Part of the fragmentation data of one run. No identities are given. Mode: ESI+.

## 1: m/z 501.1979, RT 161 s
<x>86.0970 129.1015 157.0949 159.0779 187.1072 215.1377 240.1365 261.1306 263.0539 307.0855 325.0918 349.1793 351.1129 369.1191 393.2108 395.1298 413.1493 501.1973</x>
<intensity>93 114 49 74 270 88 68 110 51 100 96 66 62 109 488 64 68 999</intensity>

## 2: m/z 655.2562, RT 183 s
<x>86.0967 221.0920 403.1790 529.2555 622.0339 635.2841 655.2577</x>
<intensity>32 21 22 19 20 42 999</intensity>

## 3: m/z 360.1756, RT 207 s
<x>69.0335 86.0985 199.1808 347.1680 360.1748</x>
<intensity>294 999 358 440 670</intensity>

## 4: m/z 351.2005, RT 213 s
<x>73.0275 80.0546 89.0596 90.0647 129.1029 133.0867 134.0878 144.0795 177.1130</x>
<intensity>93 78 999 90 93 647 66 59 274</intensity>

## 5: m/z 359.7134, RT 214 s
<x>86.0959 89.0605 120.0797 129.1012 133.0858 177.1130 233.0658 340.1622 341.1621</x>
<intensity>605 771 648 570 999 846 670 390 359</intensity>

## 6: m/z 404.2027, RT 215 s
<x>69.0316 83.0488 89.0613 120.0783 166.0889 259.1144 261.1313 287.1443 303.1409 331.1743 347.1640 349.1836 369.1637 375.2018 391.1935 393.2078 401.6933 404.2012</x>
<intensity>41 44 76 53 39 64 56 40 41 53 100 101 36 59 130 83 36 999</intensity>

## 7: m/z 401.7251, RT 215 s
<x>89.0603 129.0993 133.0889 177.1128 259.1215 287.1466 305.1617 331.1756 347.1738 349.1836 375.1952 391.1954 392.1962 393.2103</x>
<intensity>945 573 513 497 437 682 792 475 562 999 453 655 481 513</intensity>

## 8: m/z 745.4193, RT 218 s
<x>89.0602 129.1035 133.0851 134.0882 177.1121 745.4193</x>
<intensity>7 11 10 5 6 999</intensity>

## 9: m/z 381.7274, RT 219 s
<x>89.0592 103.0382 120.0809 133.0870 177.1101 342.1732 368.1527</x>
<intensity>611 375 484 999 366 463 620</intensity>

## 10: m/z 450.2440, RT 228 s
<x>89.0601 120.0800 122.0631 133.0866 134.0877 143.1190 144.0757 166.0906 177.1123 221.1391 233.0703 331.1718 425.7242 435.2207 447.2341 447.7388 448.2384 450.2435</x>
<intensity>93 12 11 92 10 11 40 19 70 29 11 9 9 12 52 47 18 999</intensity>

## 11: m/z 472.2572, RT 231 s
<x>89.0603 120.0801 131.0712 133.0866 134.0888 144.0777 166.0905 177.1126 189.0420 218.0996 221.1371 233.0701 240.1101 331.1733 469.2463 469.7523 470.2437 472.2559</x>
<intensity>70 8 6 93 9 42 13 55 6 7 15 17 7 8 40 36 9 999</intensity>

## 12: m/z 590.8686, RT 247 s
<x>89.0601 133.0854 177.1120 343.1659 344.1741 345.1784 468.2502 469.2567 470.2636</x>
<intensity>43 58 26 482 999 155 205 156 64</intensity>

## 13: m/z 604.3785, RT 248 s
<x>73.0309 80.0546 89.0611 102.0716 111.0734 117.0943 124.0838 129.1045 131.0742 133.0889 146.0970 155.1018 177.1164 178.1186 537.2506 576.6494 576.9884 601.3437</x>
<intensity>127 73 711 325 57 64 185 75 85 999 148 127 284 64 58 65 87 55</intensity>

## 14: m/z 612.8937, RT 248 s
<x>89.0618 133.0886 144.0806 148.0764 177.1153 190.0881 202.0887 281.1723 315.1752 327.1767 345.1904 367.1700 383.1379 470.2750 492.2580 493.2589 508.2234 595.3609</x>
<intensity>343 683 178 210 278 326 621 168 485 366 156 322 170 345 999 129 224 353</intensity>

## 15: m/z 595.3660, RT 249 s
<x>126.0947 166.0911 180.1074 303.1793 344.1837 345.1914 346.1945 470.2788 471.2820 472.2850 595.3657</x>
<intensity>28 57 30 20 34 673 149 999 310 49 639</intensity>

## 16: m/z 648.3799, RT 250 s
<x>89.0622 122.0678 129.1058 133.0898 134.0932 144.0808 166.0950 177.1187 188.1095 210.1233 221.1454 232.1356 347.1744 617.3531 645.3712 645.8688 646.3789 648.3803</x>
<intensity>38 8 9 86 9 62 47 40 21 21 17 10 8 11 27 16 11 999</intensity>

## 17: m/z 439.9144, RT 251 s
<x>87.0470 89.0620 102.0703 124.0856 133.0875 144.0782 152.0598 177.1150 189.0445 233.0739 349.1946 435.2264 437.2431 437.9054 438.2385 439.9101</x>
<intensity>97 969 266 135 999 279 146 319 157 108 99 184 180 184 158 398</intensity>

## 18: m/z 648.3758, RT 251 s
<x>87.0466 89.0616 102.0681 110.0737 124.0835 129.1032 131.0728 133.0879 134.0903 144.0792 146.1005 155.1002 166.0937 177.1160 178.1193 210.1187 645.3567 648.3714</x>
<intensity>41 148 53 26 47 23 20 223 18 89 21 26 25 106 18 34 26 999</intensity>

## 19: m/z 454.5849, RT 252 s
<x>73.0298 89.0610 102.0688 133.0869 144.0785 177.1134 233.0664 349.1895 437.2439 452.9146</x>
<intensity>306 768 191 999 642 760 172 185 222 149</intensity>

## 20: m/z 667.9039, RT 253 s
<x>80.0551 87.0436 89.0609 102.0675 124.0830 129.1039 131.0719 133.0885 136.0785 144.0777 166.0920 177.1141 620.6710 621.0209 622.0349 666.3539</x>
<intensity>93 102 747 255 189 93 78 999 88 156 149 500 124 83 228 78</intensity>

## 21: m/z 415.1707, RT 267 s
<x>224.1204 225.1240 252.1340 315.1496 316.1541 317.1605 343.1848 347.1388 348.1405 360.1284 361.1343 362.1296 367.1664 368.1720 369.1773 400.1614 401.1667 415.1701</x>
<intensity>34 39 23 107 100 30 27 262 55 954 212 78 999 642 128 46 26 861</intensity>

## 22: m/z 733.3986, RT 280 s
<x>115.0884 733.3989</x>
<intensity>26 999</intensity>

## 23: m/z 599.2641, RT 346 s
<x>142.9389 311.1271 312.1290 313.1233 599.2626</x>
<intensity>182 999 159 100 80</intensity>

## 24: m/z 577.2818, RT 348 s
<x>142.9387 311.1269 312.1302 313.1267</x>
<intensity>220 999 164 58</intensity>

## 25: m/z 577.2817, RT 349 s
<x>142.9384 311.1266 312.1302 313.1245</x>
<intensity>237 999 133 48</intensity>

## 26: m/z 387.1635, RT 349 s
<x>120.9264 136.9216 138.9181 154.9325 156.9297 172.9431 192.8788 225.1538 243.1630 272.8330 305.1091 306.1131 308.8623 323.1202 341.1310</x>
<intensity>21 999 47 278 26 119 30 39 23 33 277 32 21 122 130</intensity>

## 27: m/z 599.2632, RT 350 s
<x>142.9389 144.9372 311.1268 312.1295 313.1232 599.2648</x>
<intensity>231 20 999 169 102 66</intensity>

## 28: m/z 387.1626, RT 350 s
<x>136.9217 138.9174 154.9327 172.9427 190.9527 192.8802 225.1516 243.1630 272.8380 290.8452 305.1090 306.1125 323.1189 341.1317</x>
<intensity>999 55 314 90 31 41 42 38 40 29 270 32 122 115</intensity>

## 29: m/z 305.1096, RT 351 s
<x>123.0808 136.9222 137.0577 154.9320 172.9438 243.1624 303.3101</x>
<intensity>28 999 43 284 134 31 34</intensity>

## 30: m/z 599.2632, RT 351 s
<x>142.9382 311.1263 312.1288 313.1258 599.2630</x>
<intensity>253 999 162 94 72</intensity>

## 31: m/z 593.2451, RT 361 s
<x>133.0864 142.9384 290.1440 311.1259 312.1337 313.1259 425.0591 426.0652 525.2888</x>
<intensity>57 205 39 999 84 59 43 38 54</intensity>

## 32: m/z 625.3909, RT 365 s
<x>393.9720 455.9880 475.9936 477.9910 540.0063 541.0076 558.0186 622.0292 623.0317 625.3923</x>
<intensity>24 24 26 47 117 24 40 999 237 512</intensity>

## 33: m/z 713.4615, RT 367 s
<x>713.4611</x>
<intensity>999</intensity>

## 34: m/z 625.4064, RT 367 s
<x>393.9809 413.9880 455.9981 476.0067 478.0004 540.0186 541.0204 558.0315 622.0433 623.0449 625.4066</x>
<intensity>25 26 25 32 53 132 27 46 994 265 999</intensity>

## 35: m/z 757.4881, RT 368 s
<x>133.0887 757.4877</x>
<intensity>8 999</intensity>

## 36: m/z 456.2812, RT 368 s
<x>89.0619 133.0888 147.0835 177.1155 191.1117 243.1269 261.1370 305.1651 349.1913 393.2187 407.2150 421.2299 437.2466 451.2412 453.2708 453.7714 454.2750 456.2799</x>
<intensity>98 81 87 39 38 23 55 59 62 91 33 37 72 72 86 64 22 999</intensity>

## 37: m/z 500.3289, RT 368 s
<x>89.0652 102.0736 133.0939 144.0857 147.0895 177.1229 191.1191 305.1768 349.2050 393.2339 437.2630 451.2599 465.2759 481.2929 495.2872 497.3170 497.8203 500.3264</x>
<intensity>92 18 113 23 64 50 32 32 55 50 71 25 20 62 56 45 30 999</intensity>

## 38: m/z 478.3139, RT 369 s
<x>89.0657 133.0938 147.0893 173.1059 177.1232 191.1178 261.1466 305.1758 349.2053 393.2332 421.2465 437.2626 438.2671 451.2582 465.2758 475.3044 475.8055 478.3116</x>
<intensity>114 138 107 28 63 49 30 73 52 69 29 94 26 47 25 60 50 999</intensity>

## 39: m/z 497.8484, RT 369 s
<x>87.0496 89.0654 102.0742 133.0943 144.0856 147.0895 173.1065 177.1232 191.1195 259.2219 305.1768 349.2050 393.2336 437.2639 451.2582 481.2911 495.2865 496.2885</x>
<intensity>120 758 123 999 171 483 117 376 232 127 216 293 320 468 175 421 324 116</intensity>

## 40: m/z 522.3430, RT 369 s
<x>89.0654 102.0739 133.0943 144.0858 147.0896 166.1003 177.1229 191.1190 305.1757 349.2044 393.2347 437.2626 481.2924 495.2869 519.3322 519.8336 520.3359 522.3406</x>
<intensity>93 18 115 26 39 18 50 25 23 36 41 52 63 31 39 34 17 999</intensity>

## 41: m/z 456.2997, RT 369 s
<x>89.0652 133.0941 147.0898 173.1058 177.1229 191.1197 233.0837 261.1465 305.1752 349.2038 393.2342 407.2313 421.2470 437.2617 451.2555 453.2881 453.7921 456.2974</x>
<intensity>207 232 235 56 80 103 54 88 102 72 101 40 46 79 68 85 71 999</intensity>

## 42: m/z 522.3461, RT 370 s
<x>89.0655 102.0735 133.0945 144.0859 147.0893 177.1232 191.1188 259.2223 305.1767 349.2055 393.2350 437.2636 451.2579 481.2927 495.2860 519.3310 519.8334 522.3413</x>
<intensity>92 21 112 32 48 55 21 17 23 30 40 52 21 67 30 36 26 999</intensity>

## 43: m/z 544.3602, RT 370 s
<x>89.0653 102.0743 133.0943 144.0862 147.0894 166.1004 177.1235 191.1187 349.2065 393.2332 437.2633 481.2921 495.2888 525.3190 539.3181 541.3470 541.8475 544.3555</x>
<intensity>67 14 110 34 27 18 47 12 25 30 34 49 17 45 26 30 24 999</intensity>

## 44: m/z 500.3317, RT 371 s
<x>89.0654 133.0943 144.0860 147.0896 173.1067 177.1228 191.1193 259.2231 305.1762 349.2058 393.2353 437.2633 451.2579 481.2931 495.2872 497.3194 497.8193 500.3270</x>
<intensity>88 133 29 49 20 51 21 19 27 43 39 69 32 69 38 31 34 999</intensity>

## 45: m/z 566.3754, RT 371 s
<x>89.0656 133.0944 144.0860 147.0901 166.1005 177.1230 188.1149 349.2042 393.2341 437.2632 481.2926 495.2874 525.3209 526.3259 539.3152 563.3632 563.8644 566.3705</x>
<intensity>67 96 28 19 31 52 13 16 25 31 38 14 45 13 24 22 24 999</intensity>

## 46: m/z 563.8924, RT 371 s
<x>87.0492 89.0654 102.0739 133.0943 144.0859 147.0897 166.1007 177.1234 188.1152 221.1516 349.2043 393.2348 437.2637 481.2922 495.2878 525.3223 526.3253 539.3161</x>
<intensity>117 716 120 999 337 220 256 567 174 190 210 290 271 336 122 469 117 203</intensity>

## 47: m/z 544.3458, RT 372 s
<x>89.0634 133.0915 144.0828 147.0878 166.0962 177.1189 191.1139 305.1685 349.1957 393.2272 437.2512 481.2809 495.2780 525.3113 539.3024 541.3361 541.8365 544.3431</x>
<intensity>65 82 29 23 17 40 12 12 12 29 35 49 18 39 24 23 20 999</intensity>

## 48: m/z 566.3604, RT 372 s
<x>89.0629 133.0909 144.0824 147.0861 166.0960 173.1039 177.1189 294.2152 349.1948 393.2254 437.2543 481.2792 525.3107 526.3117 539.3052 563.3474 563.8481 566.3574</x>
<intensity>56 86 29 15 21 13 43 67 17 30 30 33 51 15 22 29 19 999</intensity>

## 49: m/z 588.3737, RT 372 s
<x>89.0637 102.0721 124.0847 133.0913 144.0830 166.0960 177.1193 316.1986 349.1982 393.2278 437.2530 481.2790 525.3083 539.3044 569.3357 585.3588 585.8633 588.3713</x>
<intensity>62 16 15 98 53 32 44 113 15 20 27 30 48 15 39 28 15 999</intensity>

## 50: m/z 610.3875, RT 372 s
<x>89.0641 133.0909 144.0823 147.0854 166.0966 177.1199 188.1085 316.1985 393.2255 437.2522 481.2810 525.3077 566.8576 569.3359 570.3376 583.3354 607.3757 610.3856</x>
<intensity>52 69 47 14 33 53 14 136 15 23 32 38 16 39 13 15 26 999</intensity>

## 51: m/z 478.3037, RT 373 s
<x>89.0633 133.0909 147.0876 150.0612 177.1192 191.1144 261.1432 305.1680 349.1983 393.2267 421.2389 437.2529 438.2527 451.2498 475.2901 475.3306 475.7938 478.3013</x>
<intensity>71 110 47 33 50 26 29 41 62 54 33 88 22 48 34 22 31 999</intensity>

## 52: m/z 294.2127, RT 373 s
<x>112.0385 126.0280 223.1446 241.1503 242.1602 259.1660 260.1712 265.1706 266.1884 267.1888 270.1771 284.1999 285.2000 288.1984 294.2120</x>
<intensity>176 50 93 41 40 36 37 48 136 105 42 169 95 44 999</intensity>

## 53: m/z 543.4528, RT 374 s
<x>90.0578 91.0606 95.0885 109.1043 183.1798 254.2191 272.2300 273.2333</x>
<intensity>910 33 38 32 134 22 999 184</intensity>

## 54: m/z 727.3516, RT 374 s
<x>89.0631 133.0894 147.0844 165.0928 177.1190 233.1980 277.2253 278.2245 607.3921 625.4098 626.4122 627.4134 628.4209 647.4572 727.3513</x>
<intensity>8 26 6 7 11 16 31 5 7 13 15 27 7 8 999</intensity>

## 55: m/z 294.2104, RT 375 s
<x>109.1086 112.0389 113.9831 156.0409 165.0507 223.1409 223.1707 224.1462 241.1546 242.1526 266.1849 267.1827 284.1950 285.1977 288.1886 294.2105</x>
<intensity>35 395 42 39 29 90 37 43 31 43 151 80 85 113 41 999</intensity>

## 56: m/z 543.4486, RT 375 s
<x>90.0570 91.0602 95.0878 109.1035 183.1783 184.1820 254.2171 272.2280 273.2314</x>
<intensity>980 39 40 36 144 21 21 999 181</intensity>

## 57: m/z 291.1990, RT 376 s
<x>84.9616 90.0570 112.0374 128.0028 142.9924 223.1405 224.1431 225.1532 241.1509 252.1698 254.2135 259.1626 264.1663 266.1811 267.1819 282.1753 284.1933 285.1960</x>
<intensity>82 77 103 136 101 482 108 161 207 71 70 183 95 999 167 75 996 140</intensity>

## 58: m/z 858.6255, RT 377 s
<x>316.1898 317.1930 757.4786 758.4830</x>
<intensity>999 160 21 62</intensity>

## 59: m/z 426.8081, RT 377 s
<x>90.0560 223.1398 225.1568 241.1502 259.1619 266.1824 267.1865 270.1761 272.2256 284.1938 285.1955 302.2049 310.1727 311.1747 328.1838 329.1876 346.1969 399.2234</x>
<intensity>340 145 68 137 99 999 99 73 122 661 175 354 983 172 691 106 78 73</intensity>

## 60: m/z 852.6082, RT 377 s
<x>277.2192 310.1729 311.1293 311.1763 312.1331 316.1898 328.1831 399.2205 493.4092 537.3998 581.3897 582.3930 583.3967 752.5225 753.5257 757.4794 758.4825 759.4877</x>
<intensity>27 159 205 33 28 700 105 82 35 45 651 244 54 84 46 999 415 87</intensity>

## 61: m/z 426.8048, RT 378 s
<x>90.0561 136.9224 154.9337 223.1368 241.1492 259.1572 266.1803 267.1830 272.2234 284.1907 285.1944 302.2052 305.1121 310.1710 311.1739 328.1824 329.1813 346.1862</x>
<intensity>356 183 126 130 99 98 863 218 99 800 133 401 118 999 168 614 98 94</intensity>

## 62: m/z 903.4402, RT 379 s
<x>89.0586 133.0872 175.1022 221.1376 233.1900 277.2192 278.2214 316.1874 317.1908 321.2427 609.3870 610.3904 801.4980 802.5002 803.5046 804.5070 824.5579 903.4379</x>
<intensity>15 33 9 10 11 27 12 48 14 12 72 11 24 80 72 13 9 999</intensity>

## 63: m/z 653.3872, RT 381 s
<x>133.0861 165.0930 166.0963 175.0965 177.1120 219.1739 220.1806 263.2023 289.2141 316.1859 317.1926 537.3422 538.3450 633.4158 650.4478 651.4440 653.3866</x>
<intensity>87 38 17 16 42 93 16 92 16 52 15 35 19 30 40 17 999</intensity>

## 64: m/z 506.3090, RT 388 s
<x>195.0023 199.0896 220.9391 313.2771 314.2763 456.2736 456.7687 504.3545 506.3107</x>
<intensity>278 45 37 160 64 53 50 41 999</intensity>

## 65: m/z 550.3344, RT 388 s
<x>128.9536 550.3356</x>
<intensity>43 999</intensity>

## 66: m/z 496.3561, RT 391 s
<x>86.0998 89.0632 104.1104 121.0693 125.0040 133.0904 147.0838 177.1175 184.0792 185.0850 233.1982 313.2858 407.2162 451.2434 478.3432 493.3292 494.3295 496.3569</x>
<intensity>56 62 265 84 95 100 44 69 999 56 90 51 105 102 68 311 162 187</intensity>

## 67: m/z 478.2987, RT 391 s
<x>89.0629 121.0687 133.0898 147.0828 165.0961 177.1170 233.1978 277.2246 308.3063 339.3007 340.3022 363.1903 407.2182 451.2484 475.2883 475.7889 476.2944 478.2971</x>
<intensity>35 57 69 21 24 29 58 23 18 122 18 21 30 31 72 42 22 999</intensity>

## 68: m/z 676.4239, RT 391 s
<x>89.0630 121.0684 133.0897 144.0811 147.0849 165.0956 166.0962 177.1181 233.1977 277.2247 407.2158 451.2432 495.2738 632.3914 632.8988 673.4125 673.9161 676.4215</x>
<intensity>41 22 92 41 24 19 29 51 60 39 30 29 18 23 20 20 16 999</intensity>

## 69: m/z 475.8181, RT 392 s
<x>89.0628 102.0705 121.0686 133.0901 144.0812 147.0848 149.1001 165.0966 177.1176 233.1980 234.2007 277.2249 287.1561 339.3012 363.1916 407.2163 451.2449 452.2488</x>
<intensity>524 122 999 726 152 324 125 283 355 716 152 309 137 182 251 369 381 130</intensity>

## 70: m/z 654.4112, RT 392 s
<x>89.0629 121.0684 133.0903 144.0814 147.0851 165.0955 166.0962 177.1180 233.1974 277.2244 407.2173 451.2447 495.2729 610.3815 651.3988 651.8996 652.3964 654.4075</x>
<intensity>61 40 92 42 24 26 20 49 69 59 33 29 28 20 31 30 18 999</intensity>

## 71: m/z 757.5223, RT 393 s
<x>754.5746 757.5231</x>
<intensity>5 999</intensity>

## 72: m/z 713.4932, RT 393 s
<x>713.4938 713.8494</x>
<intensity>999 6</intensity>

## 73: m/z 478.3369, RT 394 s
<x>73.0338 80.0600 87.0501 89.0661 93.0769 102.0744 121.0730 122.0764 124.0893 133.0951 147.0910 165.1022 177.1250 233.2061 234.2095 277.2355 475.3082 475.8074</x>
<intensity>75 74 78 399 110 155 999 112 95 416 171 198 114 272 66 96 87 96</intensity>

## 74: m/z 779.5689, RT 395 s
<x>87.0502 89.0661 121.0732 131.0793 133.0952 147.0907 149.1067 165.1026 175.1089 177.1246 209.1317 221.1533 233.2064 234.2101 259.2238 277.2357 278.2394 321.2647</x>
<intensity>110 459 198 125 953 199 101 234 129 410 84 89 755 131 125 999 204 125</intensity>

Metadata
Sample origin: Homo sapiens
Instrument: maXis
Preparation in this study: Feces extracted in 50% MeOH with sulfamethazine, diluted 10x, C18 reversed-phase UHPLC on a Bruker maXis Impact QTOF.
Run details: material: feces; method: C18 RP-UHPLC, Bruker maXis Impact; treatment: with buffer; extract: 50% methanol; clinical group: HIV infection with opioid and methamphetamine addiction
Dataset: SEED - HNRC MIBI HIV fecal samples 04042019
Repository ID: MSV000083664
